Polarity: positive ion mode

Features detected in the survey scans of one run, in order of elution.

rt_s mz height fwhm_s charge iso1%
391 156.993 8.3e0 7 - -
391 130.013 8.2e0 3 - -
391 138.978 4.1e0 5 - -
392 171.997 1.3e1 9 - -
392 112.522 7.1e0 2 - -
392 191.136 2.0e0 6 - -
393 115.967 1.6e1 11 - -
394 169.976 1.6e1 3 - -
395 139.999 1.2e1 3 - -
396 102.510 3.0e0 2 - -
396 549.319 2.3e1 4 - -
396 158.007 1.6e1 4 - -
396 117.964 9.2e0 4 - -
396 729.397 8.1e0 2 - -
397 102.098 3.0e0 5 - -
398 102.031 5.9e0 6 - -
398 139.967 4.1e0 6 - -
398 112.015 3.0e1 8 - -
398 303.879 9.5e0 3 - -
398 102.015 8.7e0 12 - -
399 125.961 7.1e0 4 - -
399 113.021 6.1e0 3 - -
399 257.905 2.0e0 3 - -
400 156.968 9.1e0 5 - -
400 258.888 9.1e0 3 - -
400 100.012 7.1e0 4 - -
401 138.983 4.1e0 4 - -
401 111.984 2.2e1 12 - -
401 158.011 1.7e1 6 - -
401 115.966 1.4e1 4 - -
401 153.984 3.0e0 5 - -
401 186.001 3.0e0 5 - -
402 184.986 6.1e0 3 - -
403 169.980 1.1e1 5 - -
404 157.994 1.1e1 5 - -
404 127.969 7.1e0 5 - -
404 102.503 3.0e0 6 - -
404 557.174 5.1e0 5 - -
405 112.515 6.9e0 7 - -
405 117.967 6.3e0 4 - -
